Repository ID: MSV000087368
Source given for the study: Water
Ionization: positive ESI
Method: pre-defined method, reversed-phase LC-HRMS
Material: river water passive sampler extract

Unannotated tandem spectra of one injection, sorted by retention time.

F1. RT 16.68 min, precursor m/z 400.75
57.0672 2
71.0834 1
81.0681 2
107.0811 1
133.0997 1
164.9134 2
164.9170 3
164.9224 2
186.9102 1
283.2634 100
284.2636 15
284.2684 16
285.2657 2
285.2704 2
311.2887 1
372.3494 1
373.2303 1
373.2710 1
379.2206 1
383.2169 1
385.1815 2
385.2311 1
385.2366 1
392.3114 2
392.3197 3
392.3253 2
394.3131 1
394.3215 3
394.3298 3
394.3382 2
395.3340 1
395.3396 1
399.1756 2
399.1812 2
399.1953 1

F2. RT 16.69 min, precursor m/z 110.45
51.0220 8
53.0369 4
55.0523 12
57.0693 3
58.0641 77
59.0718 28
62.9274 28
62.9619 3
63.0198 3
63.0221 2
64.9263 7
65.0372 39
66.0316 6
66.0339 4
66.0373 3
66.0396 2
67.0542 7
69.0425 3
69.0681 4
70.0622 2
70.0645 4
77.0369 16
79.0509 8
79.0534 10
80.0475 4
80.9721 10
86.0933 2
91.0525 100
92.0545 6
92.0572 4
93.0431 10
96.0790 3
98.9805 3
103.0508 2
103.0537 2
103.9577 2

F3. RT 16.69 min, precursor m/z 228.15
55.0523 100
57.0693 48
58.0630 34
67.0519 51
69.0693 33
77.0369 52
79.0534 66
81.0668 50
83.0480 40
91.0525 74
93.0688 87
95.0812 39
95.0853 36
98.9847 32
105.0700 59
107.0477 41
107.0811 44
107.0854 42
109.0981 36
109.1025 32
111.0421 44
117.0700 32
119.0835 59
119.0866 67
120.0537 36
121.0617 41
121.0648 45
121.0988 35
121.1019 34
133.0997 43
133.1045 35
145.0970 38
155.0652 34
155.0704 35
157.0978 33
161.0959 36

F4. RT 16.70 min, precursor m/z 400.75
57.0672 2
57.0704 2
164.9188 3
164.9260 2
186.9064 2
283.2421 1
283.2634 100
284.2495 2
284.2542 3
284.2660 16
285.2633 2
285.2681 2
285.2728 2
327.0753 2
379.2425 1
385.1815 2
385.2283 2
387.2506 2
389.2422 2
392.2947 2
392.3086 2
392.3141 3
392.3197 2
393.2991 1
394.3047 1
394.3159 3
394.3242 8
394.3298 6
394.3438 4
395.3284 2
395.3368 2
395.3424 2
397.2763 2
399.1672 2
399.1812 2
399.1924 1

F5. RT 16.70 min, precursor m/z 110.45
50.0132 2
51.0219 7
53.0369 3
53.0389 2
55.0179 2
55.0523 10
56.0473 2
57.0332 3
57.0682 3
58.0641 75
59.0664 3
59.0718 21
62.9273 27
64.9251 7
65.0372 35
66.0338 5
66.0418 3
67.0518 10
69.0412 3
69.0436 2
69.0669 4
70.0621 2
70.0657 3
77.0369 13
79.0533 11
80.9720 10
91.0524 100
92.0545 6
92.0585 4
93.0430 7
93.0471 4
103.0508 3
103.0550 2
103.9519 3
103.9562 2
105.0670 2

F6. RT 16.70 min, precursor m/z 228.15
55.0523 81
57.0671 69
67.0530 50
67.0553 37
69.0681 33
77.0369 80
79.0508 42
79.0533 49
81.0680 57
91.0524 100
93.0674 85
95.0811 42
95.0839 46
105.0656 43
105.0699 84
107.0461 39
107.0490 49
107.0825 56
107.0868 35
109.0980 46
119.0451 32
119.0834 61
119.0865 63
120.0505 30
121.0971 30
131.0844 44
133.0979 38
133.1012 36
143.0833 35
145.0986 35
155.0685 31
157.0959 31
157.1012 32
161.0887 30
161.0958 41
215.1255 38

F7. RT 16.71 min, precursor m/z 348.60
81.0668 13
95.0839 13
98.9805 31
107.0825 17
119.0834 21
164.9151 20
164.9205 16
164.9241 17
165.0449 18
185.0378 18
186.9101 13
192.0929 25
192.0968 25
192.1046 16
203.0490 14
203.0549 12
210.1065 100
211.1109 14
211.1149 15
310.3405 21
310.3480 20
310.3529 19
326.9684 12
327.0725 16
327.0776 19
327.0826 14
327.0877 22
328.3558 65
328.3660 27
329.3563 12
329.3614 21
331.2085 14
331.2162 12
334.2300 12
337.2266 12
343.2209 16

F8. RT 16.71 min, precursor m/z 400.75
57.0693 2
85.0259 3
107.0854 2
109.0994 2
109.1024 2
121.0971 2
123.1137 2
135.1121 2
164.9151 4
164.9205 8
164.9259 4
180.8908 3
186.9101 2
283.2608 100
284.2658 21
284.2705 15
285.2702 3
327.0776 2
327.0826 2
372.3491 2
377.2028 3
379.2614 2
385.1702 2
385.1757 4
385.1840 3
385.2253 3
385.2363 4
392.3083 7
392.3139 3
392.3250 2
394.3100 4
394.3323 17
395.3309 10
395.3365 3
399.1753 2
399.1837 6

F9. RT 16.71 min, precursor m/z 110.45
50.0132 2
51.0219 8
53.0379 3
55.0148 3
55.0533 15
57.0321 3
57.0671 3
58.0641 99
59.0718 27
60.0784 3
62.9285 34
62.9596 4
64.9251 8
65.0372 39
66.0327 4
67.0518 9
67.0541 9
69.0424 5
69.0459 4
69.0681 3
70.0633 4
77.0369 19
79.0533 11
80.9695 9
80.9733 10
81.0668 3
91.0538 100
92.0504 2
92.0545 6
93.0430 12
95.0839 3
98.9847 3
103.0536 2
103.9491 3
103.9548 4
103.9577 3

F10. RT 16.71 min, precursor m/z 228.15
55.0513 64
55.0533 100
57.0682 85
67.0518 46
69.0681 40
77.0344 63
77.0381 75
79.0521 69
79.0546 43
81.0655 39
81.0680 49
91.0498 64
91.0538 75
93.0647 61
93.0674 93
93.0701 94
95.0853 46
105.0627 38
105.0656 45
105.0684 76
107.0461 42
107.0825 44
111.0421 43
117.0699 51
119.0804 46
119.0834 62
121.0632 49
121.0987 41
131.0828 55
133.0963 38
133.1012 41
135.0779 37
142.0775 40
143.0849 35
145.0986 39
157.0977 37

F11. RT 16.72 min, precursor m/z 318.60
55.0544 42
57.0682 42
67.0530 42
81.0655 42
81.0668 42
95.0839 45
98.9791 86
98.9819 84
98.9847 80
105.0296 43
109.0965 55
109.0994 59
119.0850 56
135.0420 98
152.0625 63
153.0665 75
153.0699 55
154.1190 58
161.0887 58
161.0922 100
161.1012 50
164.9187 46
186.9120 59
215.0246 80
311.2934 45
312.3221 82
312.3296 45
312.3593 68
312.3643 69
312.3692 50
314.2701 45
314.2751 78
314.2826 54
314.2876 90
314.3448 78
315.1891 54

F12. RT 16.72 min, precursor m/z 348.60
57.0693 14
73.0461 10
81.0668 9
98.9805 20
98.9833 24
107.0825 14
119.0834 17
145.0986 10
164.9169 21
164.9223 10
165.0449 13
165.0485 10
192.0929 17
192.0968 30
192.1007 17
203.0490 14
203.0529 12
210.1024 43
210.1065 100
210.1105 71
211.1088 11
310.3405 11
310.3480 13
326.9557 10
327.0674 12
327.0750 16
327.0801 18
327.0877 11
328.3431 11
328.3558 44
328.3609 31
328.3686 17
329.3614 12
329.3665 12
330.3379 11
334.2300 11

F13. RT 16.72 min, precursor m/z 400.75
57.0693 4
81.0680 3
95.0839 4
109.0980 4
164.9115 4
164.9151 7
164.9187 8
164.9277 3
283.2632 100
284.2658 27
285.2679 3
285.2750 3
327.0674 3
327.0750 6
327.0801 4
327.0852 3
372.3464 3
377.2219 3
377.2655 3
385.1729 3
385.2308 3
392.3139 5
392.3222 4
394.3044 3
394.3268 31
394.3323 35
395.2612 4
395.3198 5
395.3282 13
395.3337 5
395.3393 7
395.3477 3
399.1697 4
399.1809 3
399.1865 4
399.2286 3

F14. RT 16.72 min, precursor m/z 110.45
50.0142 3
51.0219 11
53.0379 3
55.0512 12
55.0533 16
57.0332 3
57.0681 3
57.0703 3
58.0640 96
59.0717 32
62.9284 29
62.9596 4
62.9629 4
64.9251 9
65.0371 39
66.0303 3
66.0326 6
66.0417 4
67.0529 9
69.0435 4
69.0470 3
69.0657 2
69.0680 4
70.0621 3
77.0368 16
78.0430 3
79.0533 12
80.0487 3
80.9719 14
81.0692 3
91.0523 100
92.0557 7
93.0429 11
103.0535 3
103.9518 3
103.9547 3

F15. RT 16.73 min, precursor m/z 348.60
69.0668 10
73.0448 13
95.0838 10
98.9818 15
98.9846 13
105.0684 10
109.0950 12
119.0803 11
119.0833 15
121.1001 10
164.9132 13
164.9186 16
164.9222 20
164.9258 15
165.0430 13
192.0947 23
203.0448 13
203.0488 12
203.0528 11
210.1104 100
211.1066 13
211.1107 14
211.1147 10
310.3452 23
310.3502 12
326.9605 16
326.9681 11
327.0747 18
327.0798 18
328.0809 12
328.3530 45
328.3581 39
329.3586 13
330.3427 10
331.1980 10
331.2108 11

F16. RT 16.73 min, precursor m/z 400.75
57.0681 4
71.0833 3
81.0667 4
83.0837 3
109.0993 4
164.9132 7
164.9186 8
164.9294 5
180.8925 3
283.2605 100
284.2656 17
327.0722 5
372.3434 4
372.3515 3
373.2650 3
375.2882 3
375.2964 4
377.2434 4
379.1845 3
385.2443 3
387.2527 3
392.3052 3
392.3107 4
394.3097 8
394.3236 39
394.3292 43
394.3515 4
395.3194 8
395.3250 14
395.3334 13
395.3445 4
397.2281 3
397.2784 3
399.1666 3
399.1750 5
399.1806 3

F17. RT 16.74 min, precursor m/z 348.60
73.0448 15
95.0852 11
98.9804 16
98.9832 18
109.0964 12
119.0803 15
135.1136 13
164.9132 11
164.9186 20
186.9080 11
192.0947 18
192.1005 22
203.0468 16
203.0528 17
210.1104 100
211.1046 11
211.1086 16
310.3378 19
310.3427 21
310.3502 18
326.9554 11
326.9656 16
327.0697 18
327.0747 19
327.0824 22
328.0809 10
328.3505 42
328.3556 47
329.3535 16
329.3586 15
330.3325 13
330.3478 11
334.2349 13
335.2314 11
338.3357 12
341.2080 13

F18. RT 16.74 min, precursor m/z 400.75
57.0692 6
95.0852 5
135.1120 5
164.9186 16
164.9240 11
180.8925 5
180.9020 6
184.8868 5
283.2629 100
283.2771 13
284.2585 12
284.2632 12
284.2679 20
284.2726 10
327.0697 4
327.0773 5
373.2650 4
375.2964 8
379.2282 5
385.1781 5
385.1836 6
385.2305 6
385.2360 5
385.2415 6
387.2362 4
391.2937 5
394.3292 74
395.3166 5
395.3222 8
395.3278 14
395.3334 19
395.3418 10
395.3501 8
399.1750 6
399.1806 6
399.1918 5

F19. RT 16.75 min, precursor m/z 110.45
51.0209 8
53.0359 3
53.0389 3
55.0190 3
55.0534 16
56.0473 4
57.0311 3
57.0693 4
58.0641 100
59.0718 35
62.9274 42
62.9608 4
62.9630 3
64.9263 9
65.0372 34
66.0304 4
66.0327 7
67.0530 12
69.0436 5
69.0459 3
69.0681 6
70.0645 4
77.0369 16
79.0521 12
79.0546 11
80.0475 3
80.9720 16
86.0933 3
86.0972 3
91.0538 59
92.0558 6
93.0431 10
93.0458 13
98.9805 3
103.9505 4
103.9534 5

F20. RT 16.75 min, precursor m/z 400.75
71.0834 7
95.0825 7
95.0866 8
105.0685 5
109.0995 6
119.0804 5
121.0972 10
135.1138 6
164.9152 14
164.9188 12
164.9224 13
180.8909 12
186.9121 5
283.2609 100
283.2822 5
284.2635 15
284.2683 21
284.2754 9
327.0828 6
372.3520 6
373.2708 6
375.2887 6
375.3023 6
385.2337 6
394.3074 12
394.3185 43
394.3297 93
394.3353 63
395.3171 6
395.3283 22
395.3394 17
395.3450 9
395.3590 6
399.1727 5
399.1839 6
399.2484 5

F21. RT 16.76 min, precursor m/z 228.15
55.0523 97
57.0682 80
58.0630 42
67.0507 71
69.0681 42
77.0369 98
79.0521 76
81.0681 48
81.0706 57
83.0467 35
91.0511 77
91.0538 60
93.0674 100
93.0701 70
95.0812 33
95.0853 43
105.0670 74
105.0714 53
107.0462 33
107.0825 45
109.0980 49
111.0391 32
111.0421 39
119.0819 51
119.0850 38
120.0521 37
121.0601 34
121.0987 33
128.0580 33
131.0813 41
133.0980 51
143.0816 36
147.1145 32
155.0668 40
165.0540 34
215.1194 35

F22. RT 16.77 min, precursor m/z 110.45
51.0220 8
53.0369 3
55.0169 4
55.0513 13
55.0534 15
57.0311 3
57.0682 3
57.0704 3
58.0641 100
59.0718 28
62.9274 29
62.9608 4
64.9252 7
65.0372 23
66.0316 6
66.0339 5
67.0530 13
67.0565 4
69.0425 4
69.0448 4
69.0693 5
77.0369 14
79.0534 11
80.0475 3
80.9708 13
80.9733 15
81.0668 3
91.0525 36
92.0559 2
93.0431 10
93.0485 3
96.0803 3
98.9833 3
103.9506 4
105.0671 2
108.0668 2

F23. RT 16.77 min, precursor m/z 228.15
55.0524 76
57.0651 33
57.0672 70
57.0693 66
57.0725 34
58.0620 37
58.0641 31
67.0519 48
69.0670 49
77.0382 72
79.0522 53
79.0546 44
81.0656 32
81.0681 33
81.0706 43
83.0493 33
91.0512 67
91.0538 69
93.0675 100
93.0715 61
95.0826 34
105.0642 40
105.0671 53
105.0700 48
109.0995 37
111.0407 41
119.0820 54
119.0851 49
120.0552 45
121.1003 37
131.0845 39
133.0981 36
155.0687 35
155.0809 32
159.1172 35
215.1216 45

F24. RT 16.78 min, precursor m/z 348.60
55.0524 10
57.0693 11
69.0681 10
95.0826 14
98.9805 31
98.9833 21
98.9861 19
105.0671 12
107.0854 11
109.0995 13
119.0851 11
133.0964 13
159.1154 11
164.9224 17
164.9279 15
185.0399 11
192.0930 11
192.0989 24
192.1028 12
203.0511 13
203.0551 11
203.0611 10
210.1087 100
210.1189 26
211.1110 12
310.3433 11
326.9636 14
327.0778 20
328.0865 13
328.3510 22
328.3561 25
328.3637 19
330.3381 12
341.2086 14
343.2263 11
344.3612 11

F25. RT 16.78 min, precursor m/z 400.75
109.0966 10
109.0995 12
123.1138 6
164.9134 12
164.9170 17
164.9206 16
164.9279 14
173.1293 7
268.0544 7
269.0598 7
283.2610 95
283.2704 62
284.2566 10
284.2660 30
284.2755 16
327.0804 7
327.0854 14
372.3467 7
372.3521 9
373.2628 7
373.2764 7
385.1815 6
385.2339 7
385.2421 8
389.2117 7
390.3009 7
390.3564 7
394.3298 100
394.3549 7
395.3173 10
395.3257 14
395.3312 21
395.3396 14
397.2483 7
399.1784 9
399.2037 7

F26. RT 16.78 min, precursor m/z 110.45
51.0220 8
53.0379 3
55.0524 18
56.0484 3
57.0322 3
57.0682 4
58.0641 100
59.0718 28
62.9285 27
62.9330 4
62.9597 2
62.9619 4
64.9252 7
65.0372 18
66.0327 6
67.0530 11
67.0576 3
69.0425 4
69.0460 3
69.0681 4
70.0634 4
77.0357 14
79.0522 12
79.0559 5
80.0475 3
80.9670 3
80.9721 14
81.0694 3
91.0525 26
91.0565 13
92.0518 4
93.0417 11
93.0444 10
103.9520 4
103.9549 4
105.0671 3

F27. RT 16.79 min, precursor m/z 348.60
57.0682 12
81.0681 12
93.0688 11
95.0812 11
98.9791 15
98.9819 24
98.9847 21
98.9875 11
105.0671 14
119.0820 12
121.1003 12
133.0997 16
135.1139 12
164.9152 17
164.9188 19
164.9224 23
192.0930 16
192.0989 19
203.0471 11
203.0531 17
210.1087 100
210.1168 39
310.3457 16
326.9636 10
327.0728 14
327.0804 18
328.0738 12
328.0840 11
328.3485 21
328.3586 25
329.3617 13
330.3330 11
333.2122 12
336.2531 15
343.2212 10
344.3482 11

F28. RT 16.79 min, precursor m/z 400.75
57.0672 9
80.9443 9
109.0981 11
119.0820 10
164.9188 26
164.9279 12
180.8891 8
186.9103 8
268.0475 10
268.0521 12
283.2586 99
283.2634 100
284.2566 13
284.2660 23
327.0728 9
327.0778 10
372.3467 13
379.2370 9
381.2353 8
385.2284 12
385.2421 9
393.2379 9
393.2768 9
394.3243 76
394.3298 82
394.3354 71
395.2112 12
395.2280 8
395.3173 10
395.3257 15
395.3368 20
395.3424 14
399.1756 12
399.1841 10
399.2401 9
399.2486 10

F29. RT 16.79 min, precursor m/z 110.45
50.0142 2
51.0219 8
51.0240 5
53.0369 4
55.0159 3
55.0523 16
55.0555 7
57.0322 3
57.0693 4
58.0641 100
59.0718 30
62.9274 37
62.9608 6
62.9630 3
64.9252 9
65.0361 14
66.0293 4
66.0316 6
66.0338 5
67.0519 12
67.0542 10
69.0424 4
69.0448 4
69.0693 3
77.0369 14
79.0521 10
80.0462 2
80.9720 15
81.0668 3
86.0959 3
91.0525 18
93.0431 11
93.0458 9
103.9505 3
103.9534 5
103.9563 2

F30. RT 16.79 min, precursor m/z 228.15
55.0513 82
57.0672 63
67.0507 39
67.0530 66
69.0669 42
77.0357 72
77.0381 100
79.0521 68
79.0546 73
81.0668 71
83.0826 35
91.0538 82
93.0688 82
95.0839 55
95.0866 46
105.0685 75
107.0462 38
107.0839 50
109.0995 49
111.0436 36
119.0482 35
119.0819 58
119.0850 57
120.0521 38
121.0632 46
121.0987 44
131.0829 49
131.0861 45
133.0996 39
143.0799 35
145.0987 44
155.0651 38
157.0995 38
159.1153 41
165.0486 35
215.1235 45

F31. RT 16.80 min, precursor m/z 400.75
95.0839 10
109.0980 12
123.1106 10
145.1004 9
164.9170 27
164.9224 19
164.9260 15
164.9296 12
268.0474 18
268.0543 25
268.0612 16
269.0527 12
269.0619 19
269.0665 14
283.2632 100
283.2798 13
284.2612 26
284.2683 15
284.2754 12
327.0751 10
327.0802 10
372.3492 18
373.2762 11
377.2002 12
385.2365 12
393.2711 9
394.3241 67
394.3325 68
394.3436 25
395.3171 10
395.3255 20
395.3394 17
398.0964 18
398.1048 12
399.1783 17
399.1867 10

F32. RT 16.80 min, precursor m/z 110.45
51.0219 8
53.0369 4
55.0169 3
55.0523 14
56.0463 3
57.0332 3
57.0672 3
58.0641 100
59.0664 4
59.0718 23
60.0751 3
62.9274 32
62.9608 3
64.9252 9
65.0361 16
65.0395 8
66.0293 3
66.0316 5
67.0519 9
67.0542 10
69.0436 6
69.0658 3
69.0681 3
70.0645 3
77.0369 18
79.0534 12
80.0475 3
80.9720 15
81.0668 3
81.0706 3
91.0525 17
93.0431 13
98.9833 3
103.0522 3
103.9534 4
108.0653 3

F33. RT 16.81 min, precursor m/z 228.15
55.0534 84
57.0693 62
58.0630 43
67.0519 41
67.0542 40
69.0681 38
77.0369 73
77.0406 36
79.0521 60
81.0668 54
81.0693 31
91.0525 74
93.0674 100
95.0839 39
105.0670 72
107.0476 33
107.0825 35
107.0854 49
109.1010 40
111.0406 33
119.0819 54
120.0521 31
121.0617 33
121.0648 32
129.0672 38
131.0845 46
133.0980 53
142.0742 41
143.0833 33
145.0987 50
145.1020 41
157.0978 54
159.1171 39
163.0402 49
215.1235 36
219.1718 33

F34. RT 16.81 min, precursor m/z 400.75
164.9188 21
164.9224 24
164.9314 7
180.8965 8
184.8852 7
186.9082 8
186.9121 10
186.9159 7
268.0497 30
268.0658 11
269.0527 20
269.0573 26
269.0665 14
283.2632 100
283.2727 31
284.2659 16
327.0777 8
372.3466 8
373.2383 8
383.1837 12
394.3130 16
394.3213 36
394.3269 42
394.3436 12
395.2390 7
395.3227 8
395.3311 10
395.3366 8
398.0908 14
398.0964 13
398.1048 11
398.1104 10
399.0913 10
399.1783 7
399.1839 8
399.2343 7

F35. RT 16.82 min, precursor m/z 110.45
51.0210 7
53.0359 5
53.0379 4
55.0159 5
55.0523 17
56.0484 3
57.0322 3
57.0672 4
58.0641 100
59.0707 30
62.9274 32
62.9619 4
64.9240 7
64.9263 10
65.0361 18
65.0429 3
66.0327 5
66.0350 4
67.0542 11
69.0413 5
69.0436 6
70.0622 3
77.0369 17
79.0521 11
80.0488 4
80.9721 11
80.9771 3
81.0668 3
86.0959 3
91.0525 20
92.0545 3
93.0404 11
93.0431 10
93.0471 7
96.0789 4
98.9805 4

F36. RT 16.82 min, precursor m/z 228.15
55.0503 45
55.0523 100
57.0682 76
57.0703 56
67.0519 42
69.0681 36
77.0369 65
79.0521 60
79.0559 54
81.0668 42
81.0694 48
83.0455 37
91.0511 74
91.0552 36
93.0674 78
95.0812 43
95.0839 62
105.0656 48
105.0685 64
107.0462 41
107.0491 39
107.0825 40
107.0854 49
109.0966 36
109.0995 40
111.0421 42
117.0669 50
119.0835 45
119.0881 34
121.0648 36
121.0972 43
121.1003 35
145.1004 34
155.0669 43
157.0995 38
215.1236 38

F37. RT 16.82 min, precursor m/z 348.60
57.0682 10
58.0630 12
73.0461 16
98.9805 19
98.9833 34
98.9889 10
109.0980 11
119.0850 13
121.0972 10
133.0980 15
135.1138 10
164.9134 13
164.9206 21
164.9242 16
164.9278 12
192.0930 21
192.1008 30
203.0511 14
203.0551 13
210.1086 100
210.1147 57
210.1229 19
211.1110 13
211.1151 12
326.9661 14
327.0701 13
327.0778 28
327.0828 13
328.3535 28
328.3611 22
330.3304 24
331.2087 10
334.2302 14
341.2033 12
341.2162 13
344.3533 13

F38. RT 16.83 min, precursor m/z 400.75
121.1003 9
135.1138 9
164.9224 32
180.8909 11
267.0486 13
268.0544 96
269.0620 50
283.2609 100
284.2707 19
372.3439 10
373.2628 10
373.2763 11
375.2181 13
379.2534 9
383.1838 11
384.1847 10
385.2365 11
385.2999 10
391.2832 12
393.2879 10
394.3297 31
398.0992 47
399.1026 9
399.1727 16

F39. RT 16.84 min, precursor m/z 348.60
57.0693 15
98.9819 25
98.9847 22
109.0995 13
119.0819 13
119.0881 11
128.0469 13
128.0517 16
145.1003 10
156.0403 12
156.0438 14
164.9151 19
164.9187 21
164.9205 21
164.9296 12
185.1353 11
186.9082 13
192.0988 31
192.1026 13
203.0510 32
210.1065 100
210.1126 72
211.1068 14
211.1150 11
326.9685 14
327.0776 17
327.0827 21
328.0812 12
328.3559 20
330.3329 11
330.3431 21
341.0839 12
341.0969 15
343.2288 11
344.3428 12
344.3480 13

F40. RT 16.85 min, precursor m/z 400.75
80.9468 9
109.0980 11
133.0996 9
142.9389 17
164.9187 30
186.9063 11
234.0576 9
248.0466 10
267.0462 11
268.0543 100
269.0596 72
270.0691 14
283.2656 94
284.2635 23
327.0776 10
383.1672 10
383.1809 15
391.2942 17
394.3296 21
398.1047 44
399.0997 12
399.1670 13
399.1810 16
399.2483 9
